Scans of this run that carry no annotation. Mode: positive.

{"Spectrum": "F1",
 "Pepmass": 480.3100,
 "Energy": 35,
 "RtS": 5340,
 "mz": [339.378, 419.232, 462.257],
 "ab": [650, 85, 999]}

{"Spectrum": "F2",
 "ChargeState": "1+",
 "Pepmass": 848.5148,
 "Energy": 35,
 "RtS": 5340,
 "mz": [269.189, 311.001, 373.305, 416.853, 593.249, 637.357, 727.032, 743.472, 786.431, 787.361, 831.265],
 "ab": [34, 38, 60, 67, 62, 32, 97, 37, 45, 54, 999]}

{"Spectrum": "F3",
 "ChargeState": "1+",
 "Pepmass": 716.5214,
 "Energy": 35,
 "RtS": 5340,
 "mz": [575.956, 576.580, 577.525],
 "ab": [253, 999, 648]}

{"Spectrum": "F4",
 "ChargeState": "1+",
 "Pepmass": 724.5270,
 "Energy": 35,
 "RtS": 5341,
 "mz": [361.387, 364.307, 706.512],
 "ab": [182, 999, 109]}

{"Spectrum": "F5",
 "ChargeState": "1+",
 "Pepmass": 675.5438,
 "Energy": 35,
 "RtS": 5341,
 "mz": [216.099, 293.315, 336.211, 338.022, 524.303, 529.505, 556.272, 587.665, 598.247, 613.313, 617.836, 639.452, 645.055, 657.597],
 "ab": [66, 117, 161, 115, 66, 82, 79, 73, 111, 101, 99, 60, 235, 999]}

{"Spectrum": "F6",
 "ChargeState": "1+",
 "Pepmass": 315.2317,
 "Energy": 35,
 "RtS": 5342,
 "mz": [96.895, 109.021, 201.181, 215.101, 233.213, 239.215, 241.201, 253.198, 255.225, 269.212, 273.208, 279.301, 297.280],
 "ab": [86, 43, 47, 94, 45, 65, 36, 48, 95, 31, 124, 306, 999]}

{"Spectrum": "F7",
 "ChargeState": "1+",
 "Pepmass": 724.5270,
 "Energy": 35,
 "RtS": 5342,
 "mz": [361.315, 362.376, 364.304, 365.401, 706.504, 707.531],
 "ab": [227, 95, 999, 279, 86, 83]}

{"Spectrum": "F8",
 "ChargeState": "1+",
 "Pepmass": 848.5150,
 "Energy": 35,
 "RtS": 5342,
 "mz": [373.332, 417.137, 441.104, 485.304, 505.290, 593.342, 637.273, 725.071, 727.350, 743.311, 787.133, 813.367, 830.789, 831.422],
 "ab": [144, 54, 37, 42, 42, 48, 44, 57, 145, 65, 46, 52, 107, 999]}

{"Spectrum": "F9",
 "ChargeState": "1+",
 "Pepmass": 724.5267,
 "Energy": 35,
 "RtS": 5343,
 "mz": [361.424, 364.332, 706.532],
 "ab": [193, 999, 95]}

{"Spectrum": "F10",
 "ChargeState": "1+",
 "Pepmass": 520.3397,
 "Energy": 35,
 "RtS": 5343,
 "mz": [184.113, 502.417],
 "ab": [170, 999]}

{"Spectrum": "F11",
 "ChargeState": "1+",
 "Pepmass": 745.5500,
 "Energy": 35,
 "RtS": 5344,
 "mz": [601.663, 602.687, 603.751, 604.668],
 "ab": [33, 231, 247, 999]}

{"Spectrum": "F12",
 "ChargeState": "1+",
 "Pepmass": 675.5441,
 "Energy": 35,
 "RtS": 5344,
 "mz": [287.241, 337.285, 338.231, 343.241, 364.037, 435.191, 492.768, 495.156, 533.991, 565.268, 593.354, 605.041, 656.575, 657.474],
 "ab": [53, 185, 71, 87, 58, 44, 41, 44, 70, 53, 163, 139, 64, 999]}

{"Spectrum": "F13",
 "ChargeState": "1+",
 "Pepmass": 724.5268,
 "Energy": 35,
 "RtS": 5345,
 "mz": [266.314, 361.304, 364.389, 706.588],
 "ab": [110, 195, 999, 131]}

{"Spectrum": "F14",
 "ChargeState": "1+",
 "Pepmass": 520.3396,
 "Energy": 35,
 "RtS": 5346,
 "mz": [184.084, 502.450],
 "ab": [219, 999]}

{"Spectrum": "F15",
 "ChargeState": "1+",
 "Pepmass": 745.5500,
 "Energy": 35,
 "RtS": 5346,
 "mz": [602.426, 603.607, 604.668, 728.531],
 "ab": [221, 317, 999, 54]}

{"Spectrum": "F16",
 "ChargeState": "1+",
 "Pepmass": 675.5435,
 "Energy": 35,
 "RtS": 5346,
 "mz": [336.382, 342.393, 379.306, 396.237, 419.444, 523.435, 546.050, 557.407, 577.479, 585.711, 587.544, 631.357, 657.592],
 "ab": [82, 39, 58, 41, 105, 32, 38, 32, 109, 87, 91, 40, 999]}

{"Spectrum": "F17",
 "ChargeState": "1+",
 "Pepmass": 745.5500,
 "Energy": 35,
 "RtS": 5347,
 "mz": [419.051, 601.960, 602.648, 603.823, 604.665, 727.590, 728.842],
 "ab": [47, 80, 215, 457, 999, 43, 35]}

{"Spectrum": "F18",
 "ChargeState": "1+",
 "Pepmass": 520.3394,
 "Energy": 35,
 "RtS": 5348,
 "mz": [183.953, 502.384],
 "ab": [225, 999]}

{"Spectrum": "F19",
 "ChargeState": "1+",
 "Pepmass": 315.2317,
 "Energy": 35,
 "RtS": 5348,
 "mz": [96.939, 109.032, 173.025, 215.192, 223.144, 227.237, 239.205, 241.248, 245.194, 253.142, 269.275, 273.247, 279.188, 297.207],
 "ab": [72, 51, 33, 106, 49, 38, 93, 63, 37, 59, 55, 106, 319, 999]}

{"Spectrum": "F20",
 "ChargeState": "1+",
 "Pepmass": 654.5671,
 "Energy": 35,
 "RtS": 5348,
 "mz": [355.298, 356.417, 381.331, 382.403, 383.334, 384.395, 395.079, 409.344, 410.479, 549.605, 550.633, 611.383, 637.690, 638.552],
 "ab": [741, 532, 191, 97, 135, 180, 44, 165, 152, 264, 999, 36, 262, 134]}

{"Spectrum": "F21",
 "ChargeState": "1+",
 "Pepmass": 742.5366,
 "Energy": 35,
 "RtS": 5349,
 "mz": [601.052, 601.672],
 "ab": [160, 999]}

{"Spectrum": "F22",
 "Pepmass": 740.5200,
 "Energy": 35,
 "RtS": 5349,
 "mz": [598.964, 599.610],
 "ab": [56, 999]}

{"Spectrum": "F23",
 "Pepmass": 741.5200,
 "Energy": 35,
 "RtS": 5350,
 "mz": [342.354, 599.715, 600.609],
 "ab": [32, 286, 999]}

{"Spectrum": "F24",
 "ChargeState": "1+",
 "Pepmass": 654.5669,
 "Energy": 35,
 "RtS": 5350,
 "mz": [329.270, 355.288, 356.283, 381.434, 383.331, 409.257, 410.371, 438.369, 468.255, 549.544, 550.533, 551.247, 637.536, 638.497],
 "ab": [33, 611, 438, 163, 72, 169, 304, 39, 37, 243, 999, 121, 130, 256]}

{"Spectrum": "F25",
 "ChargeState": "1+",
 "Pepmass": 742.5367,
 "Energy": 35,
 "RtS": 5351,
 "mz": [601.520],
 "ab": [999]}

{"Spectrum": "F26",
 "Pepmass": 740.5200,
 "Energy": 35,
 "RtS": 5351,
 "mz": [599.501],
 "ab": [999]}

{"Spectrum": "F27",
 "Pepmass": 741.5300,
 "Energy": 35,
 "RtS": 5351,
 "mz": [599.775, 600.643],
 "ab": [297, 999]}

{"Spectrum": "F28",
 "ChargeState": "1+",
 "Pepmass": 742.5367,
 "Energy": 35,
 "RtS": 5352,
 "mz": [601.527],
 "ab": [999]}

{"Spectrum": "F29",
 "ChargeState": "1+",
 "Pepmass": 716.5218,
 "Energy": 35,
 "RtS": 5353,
 "mz": [575.496],
 "ab": [999]}

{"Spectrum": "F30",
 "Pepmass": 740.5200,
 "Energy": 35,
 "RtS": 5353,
 "mz": [599.494],
 "ab": [999]}

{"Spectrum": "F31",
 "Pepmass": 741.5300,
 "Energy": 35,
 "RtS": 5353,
 "mz": [599.518, 600.568],
 "ab": [157, 999]}

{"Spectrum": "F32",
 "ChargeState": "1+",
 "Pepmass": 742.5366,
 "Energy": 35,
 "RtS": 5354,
 "mz": [601.590, 602.736, 603.644],
 "ab": [79, 244, 999]}

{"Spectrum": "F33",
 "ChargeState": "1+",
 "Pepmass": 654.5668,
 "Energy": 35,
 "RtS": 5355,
 "mz": [355.333, 381.431, 383.407, 409.369, 521.582, 549.562, 636.830, 637.516],
 "ab": [843, 170, 178, 471, 38, 999, 37, 155]}

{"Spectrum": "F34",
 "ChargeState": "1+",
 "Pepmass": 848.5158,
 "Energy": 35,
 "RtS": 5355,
 "mz": [309.035, 373.177, 417.146, 637.186, 727.437, 831.324],
 "ab": [33, 72, 54, 31, 86, 999]}

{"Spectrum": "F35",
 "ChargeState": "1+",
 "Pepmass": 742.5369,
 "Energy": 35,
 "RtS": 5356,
 "mz": [601.588, 602.567, 603.528],
 "ab": [80, 534, 999]}

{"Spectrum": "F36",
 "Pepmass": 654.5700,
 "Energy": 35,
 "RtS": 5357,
 "mz": [355.378, 381.372, 383.313, 409.358, 521.584, 549.638, 636.562, 637.576],
 "ab": [999, 189, 235, 395, 61, 938, 67, 330]}

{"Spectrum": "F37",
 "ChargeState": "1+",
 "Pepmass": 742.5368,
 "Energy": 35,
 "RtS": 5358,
 "mz": [601.560, 602.618],
 "ab": [280, 999]}

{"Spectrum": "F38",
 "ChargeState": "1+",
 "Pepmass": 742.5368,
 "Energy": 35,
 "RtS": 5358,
 "mz": [601.775, 602.748, 603.655],
 "ab": [78, 206, 999]}

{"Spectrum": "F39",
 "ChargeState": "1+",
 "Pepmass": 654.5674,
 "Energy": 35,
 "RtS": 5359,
 "mz": [355.389, 381.372, 383.413, 409.412, 521.611, 549.461, 636.605, 637.471],
 "ab": [970, 164, 137, 404, 48, 999, 34, 117]}

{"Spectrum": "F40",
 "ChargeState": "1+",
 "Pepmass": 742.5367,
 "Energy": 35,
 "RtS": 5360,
 "mz": [601.558, 602.618],
 "ab": [501, 999]}

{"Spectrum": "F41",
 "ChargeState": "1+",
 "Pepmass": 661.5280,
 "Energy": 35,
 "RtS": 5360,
 "mz": [184.146, 243.018, 331.282, 378.076, 517.451, 522.547, 523.526, 545.490, 547.307, 550.533, 572.834, 598.247, 626.503, 643.447],
 "ab": [62, 109, 45, 68, 54, 62, 49, 65, 46, 263, 55, 47, 76, 999]}

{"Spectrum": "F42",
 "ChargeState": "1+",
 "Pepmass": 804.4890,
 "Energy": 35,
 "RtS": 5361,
 "mz": [309.124, 353.118, 373.423, 417.100, 681.492, 683.175, 786.793, 787.440],
 "ab": [64, 45, 104, 112, 44, 110, 224, 999]}

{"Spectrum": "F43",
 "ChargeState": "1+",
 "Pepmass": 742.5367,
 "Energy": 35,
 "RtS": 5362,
 "mz": [601.547, 602.551],
 "ab": [999, 570]}

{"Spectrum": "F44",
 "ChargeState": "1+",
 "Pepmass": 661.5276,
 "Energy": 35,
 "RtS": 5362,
 "mz": [184.043, 266.295, 323.371, 345.690, 349.777, 419.926, 432.223, 541.080, 560.972, 573.099, 573.768, 601.178, 626.249, 643.530],
 "ab": [61, 147, 80, 96, 58, 94, 98, 55, 108, 58, 77, 71, 261, 999]}

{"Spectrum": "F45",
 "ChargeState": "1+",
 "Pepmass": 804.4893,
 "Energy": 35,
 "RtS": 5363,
 "mz": [265.060, 357.354, 440.982, 683.283, 743.410, 787.259],
 "ab": [38, 31, 41, 116, 39, 999]}

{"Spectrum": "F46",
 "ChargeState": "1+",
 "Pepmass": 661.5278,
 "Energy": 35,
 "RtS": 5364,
 "mz": [183.998, 329.305, 379.195, 407.270, 440.900, 443.753, 460.515, 517.935, 523.506, 549.604, 573.469, 618.131, 643.402, 644.624],
 "ab": [174, 137, 103, 111, 158, 68, 78, 107, 123, 80, 136, 82, 999, 151]}

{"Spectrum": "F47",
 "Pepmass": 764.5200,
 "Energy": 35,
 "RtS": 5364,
 "mz": [378.315, 419.499, 623.575, 721.489],
 "ab": [135, 31, 923, 999]}

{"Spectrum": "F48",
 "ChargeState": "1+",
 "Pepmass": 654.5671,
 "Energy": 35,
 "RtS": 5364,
 "mz": [355.350, 356.396, 382.358, 383.255, 384.376, 409.488, 410.336, 438.340, 522.548, 549.950, 550.589, 624.164, 637.120, 638.581],
 "ab": [806, 576, 139, 87, 135, 214, 365, 45, 42, 542, 999, 34, 88, 281]}

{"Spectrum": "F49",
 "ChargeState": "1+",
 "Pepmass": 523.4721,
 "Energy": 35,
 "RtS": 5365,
 "mz": [183.108, 184.082, 185.222, 193.073, 211.050, 239.006, 263.154, 337.260, 338.325, 347.229, 379.147, 487.440, 505.335, 506.329],
 "ab": [89, 579, 78, 148, 649, 334, 79, 143, 157, 72, 137, 173, 999, 89]}

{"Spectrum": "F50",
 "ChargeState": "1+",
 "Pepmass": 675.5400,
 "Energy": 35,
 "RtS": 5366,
 "mz": [337.923, 339.019, 350.411, 393.675, 419.448, 447.253, 475.230, 521.118, 543.336, 579.091, 587.792, 624.791, 639.739, 657.527],
 "ab": [185, 156, 55, 56, 56, 83, 51, 57, 49, 57, 65, 80, 50, 999]}

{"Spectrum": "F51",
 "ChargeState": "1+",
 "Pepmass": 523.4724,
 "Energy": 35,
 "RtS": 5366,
 "mz": [193.026, 211.184, 239.094, 263.299, 267.264, 385.402, 419.482, 435.978, 437.372, 444.311, 452.411, 465.248, 505.299, 514.142],
 "ab": [105, 358, 449, 54, 75, 40, 48, 52, 74, 90, 38, 51, 999, 75]}

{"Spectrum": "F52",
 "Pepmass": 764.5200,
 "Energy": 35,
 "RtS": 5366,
 "mz": [378.390, 419.283, 435.368, 455.383, 608.211, 623.558, 641.739, 721.505],
 "ab": [59, 34, 31, 67, 36, 999, 30, 907]}

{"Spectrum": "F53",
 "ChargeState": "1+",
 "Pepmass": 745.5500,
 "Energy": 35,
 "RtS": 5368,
 "mz": [602.488, 603.668, 604.653],
 "ab": [287, 284, 999]}

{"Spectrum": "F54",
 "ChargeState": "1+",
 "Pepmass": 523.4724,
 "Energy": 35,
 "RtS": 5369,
 "mz": [179.184, 180.869, 184.217, 210.886, 221.076, 238.961, 291.334, 338.201, 405.047, 437.244, 449.214, 492.455, 504.339, 505.475],
 "ab": [153, 52, 245, 455, 105, 368, 70, 222, 140, 62, 55, 41, 39, 999]}

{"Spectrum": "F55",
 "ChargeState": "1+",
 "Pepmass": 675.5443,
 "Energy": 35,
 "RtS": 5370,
 "mz": [325.834, 390.433, 393.374, 405.224, 411.140, 474.436, 492.163, 504.931, 559.327, 577.557, 587.456, 644.532, 657.439, 658.563],
 "ab": [74, 90, 208, 90, 60, 270, 242, 138, 77, 97, 103, 65, 999, 316]}

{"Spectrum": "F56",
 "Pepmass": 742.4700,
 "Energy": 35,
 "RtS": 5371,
 "mz": [601.048, 601.669],
 "ab": [171, 999]}

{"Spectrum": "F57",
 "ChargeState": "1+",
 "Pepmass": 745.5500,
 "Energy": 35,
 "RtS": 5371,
 "mz": [601.981, 602.590, 603.510, 604.551],
 "ab": [47, 228, 250, 999]}

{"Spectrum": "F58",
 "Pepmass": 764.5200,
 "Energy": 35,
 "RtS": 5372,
 "mz": [601.483, 623.476, 721.438, 746.454, 747.261],
 "ab": [35, 369, 999, 49, 34]}

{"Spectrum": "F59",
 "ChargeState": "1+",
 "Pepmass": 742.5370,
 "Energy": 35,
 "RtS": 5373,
 "mz": [601.493],
 "ab": [999]}

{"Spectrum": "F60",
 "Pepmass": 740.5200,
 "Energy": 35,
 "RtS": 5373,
 "mz": [599.502],
 "ab": [999]}

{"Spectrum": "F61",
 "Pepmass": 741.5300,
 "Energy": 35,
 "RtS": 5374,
 "mz": [599.840, 600.544],
 "ab": [196, 999]}

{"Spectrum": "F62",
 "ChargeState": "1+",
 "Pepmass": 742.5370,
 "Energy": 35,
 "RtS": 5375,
 "mz": [601.487],
 "ab": [999]}

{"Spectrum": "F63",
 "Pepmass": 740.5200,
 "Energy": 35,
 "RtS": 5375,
 "mz": [599.581],
 "ab": [999]}

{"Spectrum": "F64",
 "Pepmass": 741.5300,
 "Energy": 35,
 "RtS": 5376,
 "mz": [599.511, 600.549],
 "ab": [153, 999]}

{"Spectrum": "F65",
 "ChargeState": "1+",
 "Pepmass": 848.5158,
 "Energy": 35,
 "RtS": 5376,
 "mz": [373.260, 727.225, 743.186, 787.245, 829.790, 831.351],
 "ab": [91, 167, 30, 46, 37, 999]}

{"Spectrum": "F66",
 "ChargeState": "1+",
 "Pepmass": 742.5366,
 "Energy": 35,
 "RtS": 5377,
 "mz": [601.513],
 "ab": [999]}

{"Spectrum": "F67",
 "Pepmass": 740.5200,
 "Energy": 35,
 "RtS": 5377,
 "mz": [599.530],
 "ab": [999]}

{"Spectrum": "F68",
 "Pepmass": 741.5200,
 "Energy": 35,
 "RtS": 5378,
 "mz": [599.865, 600.624, 669.917],
 "ab": [291, 999, 42]}

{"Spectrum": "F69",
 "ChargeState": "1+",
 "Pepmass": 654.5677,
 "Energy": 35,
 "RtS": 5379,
 "mz": [353.217, 355.378, 381.462, 383.267, 409.496, 521.577, 549.521, 637.607],
 "ab": [37, 939, 166, 186, 583, 58, 999, 182]}

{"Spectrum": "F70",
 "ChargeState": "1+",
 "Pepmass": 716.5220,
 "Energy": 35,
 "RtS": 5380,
 "mz": [575.801, 576.562, 577.604],
 "ab": [151, 999, 451]}

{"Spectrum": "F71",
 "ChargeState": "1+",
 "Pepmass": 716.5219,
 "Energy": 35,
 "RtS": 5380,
 "mz": [575.518, 699.224],
 "ab": [999, 33]}

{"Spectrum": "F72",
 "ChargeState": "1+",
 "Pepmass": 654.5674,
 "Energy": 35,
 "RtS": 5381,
 "mz": [355.378, 381.375, 383.418, 409.470, 521.462, 549.469, 636.345, 637.467],
 "ab": [862, 210, 151, 535, 71, 999, 48, 282]}

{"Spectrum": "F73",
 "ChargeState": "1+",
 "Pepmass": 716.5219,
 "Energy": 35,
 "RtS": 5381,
 "mz": [575.778, 576.583, 577.555, 700.268, 701.519],
 "ab": [174, 999, 578, 54, 52]}

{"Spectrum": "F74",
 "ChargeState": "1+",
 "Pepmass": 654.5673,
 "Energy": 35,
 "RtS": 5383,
 "mz": [355.364, 381.273, 383.399, 409.438, 521.545, 549.475, 637.351],
 "ab": [999, 197, 159, 409, 33, 955, 220]}

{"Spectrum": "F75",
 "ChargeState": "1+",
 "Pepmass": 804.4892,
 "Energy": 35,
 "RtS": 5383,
 "mz": [353.369, 373.332, 683.361, 699.437, 787.285],
 "ab": [41, 47, 142, 61, 999]}

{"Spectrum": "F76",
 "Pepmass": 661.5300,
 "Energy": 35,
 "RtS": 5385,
 "mz": [183.971, 378.430, 405.101, 497.227, 499.662, 550.617, 571.520, 572.653, 573.685, 584.299, 617.471, 625.938, 643.425, 644.705],
 "ab": [140, 168, 217, 82, 149, 127, 79, 110, 109, 122, 90, 227, 999, 91]}

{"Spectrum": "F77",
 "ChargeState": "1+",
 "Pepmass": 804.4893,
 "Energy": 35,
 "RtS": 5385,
 "mz": [373.112, 417.039, 505.337, 683.356, 787.201],
 "ab": [75, 39, 31, 164, 999]}

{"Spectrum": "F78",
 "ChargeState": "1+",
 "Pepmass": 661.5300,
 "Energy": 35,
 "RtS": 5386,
 "mz": [183.955, 281.105, 489.313, 495.476, 534.833, 550.758, 570.694, 572.334, 589.420, 605.143, 626.678, 642.793, 643.498, 645.490],
 "ab": [277, 182, 77, 153, 160, 70, 109, 70, 88, 120, 234, 128, 999, 171]}

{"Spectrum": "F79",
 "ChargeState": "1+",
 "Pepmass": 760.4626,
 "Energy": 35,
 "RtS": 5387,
 "mz": [327.218, 352.912, 373.075, 461.213, 504.472, 531.366, 551.289, 567.416, 601.702, 619.733, 637.160, 639.268, 699.416, 743.230],
 "ab": [35, 32, 69, 38, 31, 35, 35, 32, 36, 34, 32, 165, 119, 999]}

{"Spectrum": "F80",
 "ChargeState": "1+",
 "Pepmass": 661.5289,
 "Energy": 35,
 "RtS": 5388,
 "mz": [184.051, 248.975, 378.459, 410.432, 432.429, 438.269, 496.490, 529.033, 545.409, 550.121, 550.862, 572.416, 573.709, 643.477],
 "ab": [196, 68, 59, 105, 86, 94, 90, 100, 67, 73, 241, 224, 60, 999]}

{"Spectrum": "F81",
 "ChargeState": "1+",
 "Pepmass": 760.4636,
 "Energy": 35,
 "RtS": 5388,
 "mz": [373.410, 417.167, 475.339, 507.318, 618.800, 619.509, 627.790, 639.387, 655.112, 743.204],
 "ab": [127, 110, 31, 31, 62, 47, 35, 154, 39, 999]}

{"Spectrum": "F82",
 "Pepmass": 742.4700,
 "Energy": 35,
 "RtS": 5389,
 "mz": [601.490],
 "ab": [999]}

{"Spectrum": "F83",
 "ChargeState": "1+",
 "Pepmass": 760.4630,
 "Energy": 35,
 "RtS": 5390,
 "mz": [417.086, 593.205, 618.405, 619.363, 639.388, 655.458, 699.225, 743.311],
 "ab": [31, 34, 44, 48, 89, 45, 38, 999]}

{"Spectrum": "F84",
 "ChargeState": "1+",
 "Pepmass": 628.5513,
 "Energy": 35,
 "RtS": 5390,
 "mz": [327.230, 355.301, 356.416, 383.364, 384.304, 412.503, 523.581, 524.558, 611.634],
 "ab": [42, 706, 477, 436, 300, 30, 532, 999, 39]}

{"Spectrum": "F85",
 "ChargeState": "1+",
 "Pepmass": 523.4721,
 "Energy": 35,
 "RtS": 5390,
 "mz": [179.169, 184.124, 211.101, 221.167, 239.109, 259.265, 267.201, 277.175, 418.367, 423.455, 441.454, 495.519, 505.258, 506.138],
 "ab": [47, 154, 719, 69, 622, 68, 49, 106, 46, 75, 71, 64, 999, 259]}

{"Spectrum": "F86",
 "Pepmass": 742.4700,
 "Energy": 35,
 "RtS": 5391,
 "mz": [601.492],
 "ab": [999]}

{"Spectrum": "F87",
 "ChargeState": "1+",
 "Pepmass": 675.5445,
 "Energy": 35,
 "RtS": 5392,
 "mz": [480.413, 534.544, 579.645, 587.835, 598.424, 615.646, 645.479, 657.417, 658.348],
 "ab": [36, 55, 39, 57, 81, 79, 68, 999, 153]}

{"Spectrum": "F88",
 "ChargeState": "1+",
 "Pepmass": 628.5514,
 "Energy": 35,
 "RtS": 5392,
 "mz": [327.318, 355.297, 356.379, 383.368, 384.347, 523.491, 524.542, 611.374, 612.401],
 "ab": [84, 999, 486, 675, 269, 825, 897, 30, 32]}

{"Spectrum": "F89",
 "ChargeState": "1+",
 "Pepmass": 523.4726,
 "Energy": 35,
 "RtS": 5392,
 "mz": [183.089, 184.068, 185.181, 211.081, 220.936, 239.160, 263.156, 298.188, 385.137, 386.041, 465.307, 504.565, 505.287, 506.195],
 "ab": [47, 121, 70, 675, 108, 279, 135, 66, 83, 101, 134, 94, 999, 94]}

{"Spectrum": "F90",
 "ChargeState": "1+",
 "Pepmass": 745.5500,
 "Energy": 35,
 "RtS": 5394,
 "mz": [541.277, 573.308, 601.513, 602.517, 603.542, 604.573],
 "ab": [38, 45, 138, 239, 242, 999]}

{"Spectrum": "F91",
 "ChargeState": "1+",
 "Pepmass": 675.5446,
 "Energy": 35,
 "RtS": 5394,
 "mz": [296.321, 321.364, 364.444, 552.259, 553.497, 587.436, 604.810, 619.490, 657.477, 658.227],
 "ab": [52, 50, 35, 127, 42, 40, 138, 45, 999, 217]}

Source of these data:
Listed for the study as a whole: food metagenome, blank sample
MS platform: LTQ-FT (Thermo Fisher Scientific)
Run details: food: Cheeses (processed); organism: food metagenome
Data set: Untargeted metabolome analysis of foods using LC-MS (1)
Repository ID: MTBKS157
